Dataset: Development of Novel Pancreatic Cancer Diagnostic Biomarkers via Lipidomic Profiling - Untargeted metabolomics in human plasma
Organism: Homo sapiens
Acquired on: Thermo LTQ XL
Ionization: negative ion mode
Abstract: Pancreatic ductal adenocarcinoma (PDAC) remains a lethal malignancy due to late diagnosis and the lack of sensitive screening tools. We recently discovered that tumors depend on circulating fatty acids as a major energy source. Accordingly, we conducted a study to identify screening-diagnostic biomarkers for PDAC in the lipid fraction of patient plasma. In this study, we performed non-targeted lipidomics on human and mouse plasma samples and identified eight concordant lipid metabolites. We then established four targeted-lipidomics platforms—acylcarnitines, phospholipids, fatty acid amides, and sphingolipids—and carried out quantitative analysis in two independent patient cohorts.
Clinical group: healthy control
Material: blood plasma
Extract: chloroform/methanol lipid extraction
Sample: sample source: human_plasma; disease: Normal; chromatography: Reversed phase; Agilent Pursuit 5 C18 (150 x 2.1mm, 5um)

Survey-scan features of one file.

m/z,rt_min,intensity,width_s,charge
91.0,0.11,7.5e5,2,-
306.9,0.40,6.2e4,7,-
91.0,0.69,3.2e5,5,-
169.0,0.75,5.9e4,34,-
173.1,0.80,5.6e4,16,-
89.0,0.82,4.7e4,6,-
170.9,1.05,6.9e4,6,-
162.8,1.08,6.0e5,3,-
164.9,1.08,1.9e5,3,-
160.8,1.09,6.1e5,3,-
150.9,1.11,1.3e6,6,-
152.9,1.11,1.2e6,6,-
268.8,1.11,9.2e5,6,-
210.8,1.11,7.8e5,6,-
208.8,1.11,6.0e5,5,-
270.8,1.11,5.7e5,6,-
266.8,1.11,5.6e5,5,-
154.9,1.11,4.1e5,4,-
212.8,1.11,3.6e5,5,-
96.9,1.11,2.7e5,4,-
215.0,1.13,3.6e6,12,-
217.0,1.13,1.2e6,12,-
199.0,1.13,3.1e5,3,-
94.9,1.14,1.5e6,7,-
92.9,1.14,1.4e6,8,-
218.9,1.17,3.3e5,8,-
220.9,1.17,3.3e5,9,-
162.9,1.17,2.6e5,4,-
103.0,1.20,2.0e6,12,-
105.0,1.20,7.6e5,12,-
91.0,1.20,7.2e5,7,-
228.9,1.21,3.9e5,9,-
225.1,1.23,1.5e6,11,-
209.1,1.23,7.2e5,9,-
179.1,1.23,1.6e6,11,-
269.1,1.24,8.0e5,11,-
170.9,1.24,4.6e5,10,-
238.9,1.24,4.2e5,9,-
199.0,1.27,4.1e5,9,-
113.0,1.29,2.8e6,10,-
157.0,1.29,6.1e5,10,-
181.0,1.29,4.4e5,8,-
249.0,1.29,3.2e5,3,-
89.0,1.34,5.4e5,15,-
420.2,1.34,3.7e5,4,-
147.0,1.35,6.0e5,10,-
464.3,1.35,3.5e5,3,-
167.0,1.37,4.7e5,6,-
187.0,1.37,4.7e5,2,-
210.8,1.38,2.7e5,18,-
150.9,1.41,4.7e5,23,-
152.9,1.41,4.6e5,21,-
178.1,1.41,2.0e5,3,-
154.9,1.41,1.5e5,3,-
367.2,1.44,7.8e5,4,-
129.1,1.44,5.9e5,5,-
160.8,1.50,1.2e6,22,-
162.8,1.50,1.1e6,23,-
197.8,1.50,5.5e5,41,-
195.8,1.50,4.4e5,24,-
164.8,1.50,3.7e5,23,-
369.2,1.51,5.1e5,10,-
199.8,1.57,2.7e5,40,-
420.2,1.87,5.4e6,8,1
410.2,1.87,4.9e6,14,1
412.2,1.87,1.5e6,14,1
374.2,1.87,6.0e5,10,-
239.1,1.87,5.7e5,8,-
344.0,1.87,2.1e5,72,-
271.8,2.00,8.8e4,3,-
219.8,2.05,2.0e5,26,-
210.8,2.05,1.1e5,6,-
91.0,2.14,5.7e5,7,-
294.2,2.14,2.5e5,7,-
255.8,2.14,2.4e5,26,-
331.1,2.14,1.6e5,5,-
293.2,2.17,1.3e6,8,-
191.1,2.17,4.5e5,8,-
329.2,2.18,5.1e5,7,-
351.1,2.18,1.7e5,7,-
257.8,2.25,2.5e5,26,-
164.9,2.25,2.0e5,61,-
221.8,2.25,1.6e5,21,-
154.9,2.25,1.1e5,22,-
210.8,2.29,7.0e4,5,-
89.0,2.31,7.6e4,5,-
97.0,2.33,6.9e4,16,-
213.0,2.43,1.2e5,84,-
210.8,2.44,5.2e4,4,-
91.0,2.50,6.4e5,2,-
103.0,2.50,6.3e5,68,-
105.0,2.50,2.3e5,67,-
160.9,2.50,8.9e4,33,-
141.0,2.50,8.7e4,36,-
228.9,2.50,8.5e4,46,-
232.9,2.50,7.4e4,40,-
119.9,2.50,7.2e4,23,-
129.1,2.50,6.2e4,5,-
89.0,2.53,8.6e4,24,-
169.0,2.55,6.0e4,49,-
